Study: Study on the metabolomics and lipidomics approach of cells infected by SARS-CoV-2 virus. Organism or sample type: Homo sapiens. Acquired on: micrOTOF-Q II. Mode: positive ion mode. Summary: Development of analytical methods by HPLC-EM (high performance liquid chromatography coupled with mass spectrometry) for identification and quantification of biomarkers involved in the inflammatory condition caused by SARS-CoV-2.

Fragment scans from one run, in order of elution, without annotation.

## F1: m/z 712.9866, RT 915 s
ProductMz | 669.0002 | 625.0156 | 389.9679 | 712.9849 | 607.0078 | 669.9866 | 595.0094 | 672.8745 | 625.9959 | 264.9861 | 273.9742 | 628.8666 | 627.8799 | 671.9230 | 346.9838 | 442.0669 | 668.0255 | 629.9055
height | 100 | 59 | 33 | 23 | 23 | 20 | 20 | 19 | 18 | 17 | 15 | 14 | 14 | 14 | 14 | 13 | 13 | 11

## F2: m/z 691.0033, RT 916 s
ProductMz | 647.0179 | 603.0274 | 347.0241 | 604.0308 | 312.0671 | 279.0014 | 98.0680 | 346.0214 | 585.0084 | 356.0245 | 688.0110 | 648.0278 | 112.0931 | 86.0538 | 407.9399 | 578.9160 | 587.9120 | 590.4290
height | 100 | 73 | 44 | 32 | 29 | 27 | 26 | 26 | 24 | 23 | 22 | 21 | 21 | 20 | 20 | 19 | 19 | 19

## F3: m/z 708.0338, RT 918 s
ProductMz | 647.0235 | 691.0055 | 648.0310 | 692.0094 | 347.0113 | 603.0305 | 705.5728 | 346.0088 | 585.0432 | 303.0274 | 645.0231 | 302.0186 | 141.0999 | 112.0961 | 604.0140 | 704.5982 | 447.9084 | 350.9562
height | 100 | 58 | 28 | 22 | 14 | 13 | 13 | 12 | 9 | 9 | 8 | 8 | 7 | 7 | 6 | 6 | 6 | 6

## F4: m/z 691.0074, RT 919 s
ProductMz | 647.0203 | 603.0226 | 585.0115 | 649.0056 | 113.1003 | 604.0323 | 645.0738 | 648.0379 | 611.4251 | 519.4774 | 169.0403 | 585.4656 | 114.9718 | 258.0284 | 627.8970 | 374.8851 | 648.8403 | 112.0973
height | 100 | 38 | 25 | 25 | 21 | 17 | 17 | 17 | 15 | 14 | 12 | 12 | 12 | 12 | 12 | 11 | 11 | 11

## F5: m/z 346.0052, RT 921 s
ProductMz | 302.0187 | 112.0962 | 258.0345 | 97.0734 | 111.0923 | 346.0044 | 303.0227 | 99.0855 | 98.9697 | 145.9831 | 131.9881 | 98.0817 | 95.0564 | 344.2322 | 114.9377 | 148.9784 | 143.9616 | 259.0262
height | 100 | 57 | 28 | 27 | 18 | 11 | 10 | 9 | 5 | 4 | 3 | 3 | 3 | 3 | 3 | 3 | 3 | 3

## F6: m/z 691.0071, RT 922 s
ProductMz | 647.0158 | 345.9995 | 648.0258 | 603.0286 | 691.0023 | 114.0572 | 347.0142 | 94.0670 | 278.9399 | 134.9590 | 469.7588 | 113.0976 | 591.0153 | 349.0264 | 220.0157 | 585.0034 | 284.9602 | 650.0324
height | 100 | 41 | 34 | 31 | 27 | 13 | 13 | 12 | 12 | 12 | 11 | 11 | 11 | 11 | 10 | 10 | 10 | 10

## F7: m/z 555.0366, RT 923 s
ProductMz | 324.0594 | 461.9613 | 396.0418 | 368.0396 | 489.9807 | 277.0222 | 325.0558 | 293.0322 | 112.0231 | 125.0032 | 419.9329 | 487.9469 | 509.9218 | 394.0122 | 373.9483 | 432.9763 | 296.0605 | 471.9597
height | 100 | 51 | 48 | 41 | 35 | 33 | 28 | 26 | 25 | 24 | 24 | 23 | 17 | 16 | 16 | 16 | 15 | 15

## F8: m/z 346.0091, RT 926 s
ProductMz | 302.0220 | 112.0970 | 97.0718 | 258.0274 | 346.0056 | 111.0916 | 303.0240 | 113.0984 | 99.0847 | 261.0385 | 98.0725 | 130.9623 | 116.9924 | 145.9838 | 95.0588 | 97.9592 | 111.9711 | 127.9707
height | 100 | 73 | 42 | 36 | 17 | 16 | 15 | 13 | 8 | 6 | 6 | 5 | 4 | 4 | 4 | 4 | 3 | 3

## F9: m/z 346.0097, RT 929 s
ProductMz | 302.0206 | 112.0989 | 258.0295 | 97.0720 | 303.0211 | 111.0945 | 346.0059 | 99.0855 | 98.0726 | 113.1005 | 100.9520 | 145.9890 | 133.9906 | 259.0338 | 116.9781 | 304.0162 | 114.9607 | 111.9843
height | 100 | 63 | 27 | 24 | 23 | 21 | 13 | 13 | 11 | 9 | 8 | 8 | 6 | 6 | 5 | 5 | 5 | 5

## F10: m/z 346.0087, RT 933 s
ProductMz | 302.0177 | 112.0980 | 111.0908 | 99.0843 | 258.0333 | 303.0277 | 113.0973 | 97.0738 | 259.0316 | 286.9461 | 140.1213 | 127.9894 | 260.9226 | 109.0729 | 139.9836 | 266.0468 | 123.1162 | 133.9800
height | 100 | 53 | 24 | 20 | 15 | 14 | 9 | 7 | 6 | 5 | 4 | 4 | 4 | 4 | 4 | 4 | 3 | 3

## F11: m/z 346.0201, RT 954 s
ProductMz | 112.0952 | 302.0173 | 97.0728 | 258.0305 | 99.0839 | 303.0341 | 95.0578 | 115.9797 | 113.0986 | 114.9660 | 300.0117 | 116.9634 | 112.9966 | 166.0647 | 253.8820 | 258.1219 | 304.0085 | 309.2671
height | 100 | 88 | 71 | 25 | 24 | 21 | 14 | 14 | 11 | 11 | 10 | 10 | 8 | 8 | 8 | 8 | 8 | 8

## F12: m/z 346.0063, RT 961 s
ProductMz | 302.0237 | 112.0981 | 97.0731 | 99.0892 | 258.0323 | 303.0255 | 111.0938 | 98.0784 | 114.9255 | 259.0488 | 126.9927 | 168.0309 | 280.8207 | 116.9958 | 100.9521 | 188.9554 | 158.0094 | 113.1093
height | 100 | 87 | 25 | 21 | 16 | 15 | 14 | 8 | 7 | 7 | 6 | 6 | 6 | 6 | 6 | 6 | 6 | 5
